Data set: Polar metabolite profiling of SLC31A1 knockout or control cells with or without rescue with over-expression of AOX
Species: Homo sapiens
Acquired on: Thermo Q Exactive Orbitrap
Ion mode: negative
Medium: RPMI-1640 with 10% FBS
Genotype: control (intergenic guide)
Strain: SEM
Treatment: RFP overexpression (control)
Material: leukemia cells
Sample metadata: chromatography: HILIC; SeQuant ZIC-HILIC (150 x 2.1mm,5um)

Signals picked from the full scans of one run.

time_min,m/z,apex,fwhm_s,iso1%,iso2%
1.89,379.202,7.8e4,6,-,-
1.92,173.009,7.4e4,15,-,-
1.94,848.609,5.8e5,52,-,-
1.94,201.114,1.1e5,40,-,-
1.94,850.616,9.1e4,18,-,-
1.96,422.921,8.7e4,16,-,-
1.97,456.973,2.8e5,25,-,-
1.97,744.558,2.4e5,54,-,-
1.97,506.979,2.0e5,16,20,-
1.97,365.991,2.0e5,30,-,-
1.97,349.978,2.0e5,24,-,-
1.97,485.992,1.8e5,26,23,-
1.97,226.030,1.3e5,6,-,-
1.97,423.035,1.2e5,18,-,-
1.97,332.985,9.3e4,6,-,-
1.97,94.114,9.1e4,6,-,-
1.97,226.009,7.9e4,18,-,-
1.97,845.582,7.7e4,6,-,-
1.97,185.082,7.1e4,27,-,-
1.99,422.765,8.3e4,3,-,-
1.99,350.985,1.5e5,25,-,-
1.99,752.562,8.8e4,30,-,-
1.99,198.955,7.4e4,21,-,-
2.02,154.003,1.2e5,21,-,-
2.02,332.975,1.1e5,10,-,-
2.02,226.030,9.7e4,7,-,-
2.02,383.008,8.7e4,17,-,-
2.02,778.569,8.3e4,10,-,-
2.02,194.989,7.5e4,10,-,-
2.04,458.971,1.1e5,22,-,-
2.04,423.021,2.1e5,12,-,-
2.04,379.027,1.8e5,22,-,-
2.04,226.007,1.3e5,24,-,-
2.04,185.987,1.0e5,18,-,-
2.04,154.088,9.8e4,66,-,-
2.04,154.003,8.5e4,6,-,-
2.04,379.200,8.2e4,10,-,-
2.04,416.948,8.2e4,24,-,-
2.04,378.805,7.6e4,6,-,-
2.04,457.975,7.4e4,27,-,-
2.06,482.255,1.0e5,21,-,-
2.07,242.176,8.2e5,34,15,-
2.07,209.009,2.2e5,25,-,-
2.07,197.996,1.5e5,24,-,-
2.07,272.063,1.4e5,25,-,-
2.07,768.558,1.1e5,30,-,-
2.07,745.562,1.1e5,37,-,-
2.07,100.986,7.1e4,21,-,-
2.07,168.984,7.1e4,10,-,-
2.09,346.051,7.7e5,30,20,-
2.09,135.030,4.4e5,7,-,-
2.09,457.054,3.2e5,18,20,-
2.09,378.024,1.1e5,30,-,-
2.09,221.082,8.1e4,6,-,-
2.12,171.139,6.1e5,49,12,-
2.12,158.127,1.6e5,43,-,-
2.12,212.012,1.6e5,25,-,-
2.12,295.898,1.3e5,12,-,-
2.14,303.064,8.2e4,18,-,-
2.14,354.963,9.2e4,22,-,-
2.14,185.119,9.1e4,54,-,-
2.17,157.124,1.6e6,46,-,-
2.17,143.108,9.5e5,42,-,-
2.17,302.061,4.7e5,31,-,-
2.17,279.045,3.3e5,24,-,-
2.17,178.984,2.6e5,7,-,-
2.17,148.988,2.4e5,6,-,-
2.17,226.181,1.2e5,43,-,-
2.17,151.000,1.0e5,7,-,-
2.17,561.970,7.3e4,15,-,-
2.19,179.056,1.7e5,7,-,-
2.19,323.035,1.1e5,24,-,-
2.19,448.308,1.1e5,30,-,-
2.22,149.000,2.6e5,9,-,-
2.22,141.983,2.4e5,24,-,-
2.22,171.103,2.4e5,71,-,-
2.22,197.013,2.2e5,21,-,-
2.22,277.029,1.6e5,23,-,-
2.22,123.010,1.6e5,7,-,-
2.22,199.983,1.3e5,15,-,-
2.22,146.025,1.1e5,51,-,-
2.22,143.980,9.0e4,17,-,-
2.22,668.970,8.9e4,46,-,-
2.22,137.941,8.4e4,24,-,-
2.22,254.052,8.3e4,6,-,-
2.22,127.077,7.2e4,20,-,-
2.24,268.073,1.5e5,24,-,-
2.24,393.982,1.0e5,27,-,-
2.24,570.041,9.0e4,23,-,-
2.24,161.036,1.3e6,24,9,-
2.24,199.976,8.2e5,24,-,-
2.24,126.996,5.8e5,26,-,-
2.24,182.046,3.1e5,26,-,-
2.24,201.973,2.7e5,23,-,-
2.24,194.006,8.3e4,11,-,-
2.24,153.031,8.3e4,7,-,-
2.27,125.988,7.9e5,23,-,-
2.27,129.056,6.5e5,27,-,-
2.27,149.000,3.0e5,20,-,-
2.27,127.985,2.5e5,23,-,-
2.27,183.103,1.2e5,23,-,-
2.27,182.038,1.1e5,17,-,-
2.27,173.119,1.1e5,38,-,-
2.27,121.998,1.0e5,8,-,-
2.27,222.015,7.8e4,6,-,-
2.27,421.018,7.7e4,6,-,-
2.29,237.052,1.5e6,23,-,-
2.29,129.092,7.6e5,32,-,-
2.29,178.984,4.1e5,9,-,-
2.29,148.988,3.6e5,14,-,-
2.29,661.058,3.5e5,8,30,15
2.29,165.993,3.4e5,65,-,-
2.29,107.061,2.4e5,20,-,-
2.29,259.034,1.5e5,5,-,-
2.29,178.928,1.5e5,6,-,-
2.29,228.161,1.4e5,15,-,-
2.29,475.112,1.3e5,6,29,-
2.29,223.980,1.1e5,20,-,-
2.29,153.023,1.1e5,17,-,-
2.29,515.982,8.8e4,15,19,-
2.29,302.991,7.1e4,9,-,-
2.32,136.054,2.6e5,27,-,-
2.32,137.025,2.0e5,54,-,-
2.32,150.039,8.2e4,9,-,-
2.34,381.981,4.1e5,18,17,10
2.34,207.012,1.1e5,21,-,-
2.34,148.944,8.2e4,6,-,-
2.34,84.009,8.0e4,8,-,-
2.34,71.890,7.3e4,6,-,-
2.37,148.988,3.3e5,8,-,-
2.37,123.010,2.4e5,12,-,-
2.37,179.057,2.2e5,11,-,-
2.37,135.051,1.8e5,12,-,-
2.37,157.087,1.8e5,38,-,-
2.37,130.017,1.4e5,21,-,-
2.37,185.082,1.3e5,39,-,-
2.37,120.995,9.9e4,6,-,-
2.37,158.986,7.6e4,14,-,-
2.39,178.984,4.0e5,8,-,-
2.39,151.998,2.8e5,63,-,-
2.39,236.003,2.6e5,22,-,-
2.39,166.985,2.2e5,68,-,-
2.39,151.001,1.7e5,17,-,-
2.39,149.044,1.2e5,9,-,-
2.41,503.982,2.4e5,21,21,-
2.41,413.943,1.3e5,12,26,-
2.42,179.989,4.0e5,62,-,-
2.42,133.995,3.3e5,21,-,-
2.42,166.071,2.0e5,27,-,-
2.42,128.993,2.0e5,24,-,-
2.42,192.013,1.8e5,44,-,-
2.42,182.987,1.4e5,21,-,-
2.42,347.018,9.2e4,25,-,-
2.42,279.992,9.2e4,13,-,-
2.42,196.007,8.9e4,14,-,-
2.42,116.014,8.2e4,18,-,-
2.42,73.029,7.9e4,6,-,-
2.42,119.025,7.6e4,9,-,-
2.42,225.981,7.6e4,8,-,-
2.42,195.012,7.5e4,12,-,-
2.44,115.076,9.1e5,29,7,-
2.44,179.000,4.4e5,11,-,-
2.44,178.985,4.1e5,18,-,-
2.44,121.983,3.0e5,59,-,-
2.44,135.062,2.4e5,9,-,-
2.44,177.031,2.0e5,30,-,-
2.44,121.004,1.3e5,9,-,-
2.44,147.987,9.8e4,15,-,-
2.44,169.087,9.7e4,17,-,-
2.44,135.046,8.5e4,14,-,-
2.44,419.004,8.2e4,18,-,-
2.44,244.986,8.2e4,5,-,-
2.44,794.559,7.8e4,9,-,-
2.44,306.968,7.6e4,24,-,-
2.44,168.013,7.5e4,9,-,-
2.44,200.979,7.2e4,9,-,-
2.47,461.041,1.0e6,24,24,-
2.47,151.051,2.8e5,36,-,-
2.47,238.055,2.4e5,6,-,-
2.47,93.035,1.9e5,44,-,-
2.47,153.031,9.0e4,12,-,-
2.47,126.905,8.7e4,9,-,-
2.47,429.023,8.6e4,14,-,-
2.47,137.061,7.2e4,30,-,-
2.49,121.041,1.3e6,33,-,-
2.49,261.937,7.4e5,11,9,-
2.49,149.036,7.1e5,32,-,-
2.49,133.041,3.3e5,26,-,-
2.49,128.009,2.2e5,14,-,-
2.49,310.003,2.0e5,6,-,-
2.49,89.027,1.3e5,29,-,-
2.49,131.071,1.2e5,5,-,-
2.49,135.098,1.1e5,15,-,-
2.49,96.009,9.9e4,30,-,-
2.49,348.978,9.8e4,14,-,-
2.49,140.035,9.3e4,24,-,-
2.49,346.981,7.8e4,12,-,-
2.49,222.015,7.7e4,11,-,-
2.51,483.023,1.8e5,26,-,-
2.52,126.012,6.3e5,18,-,-
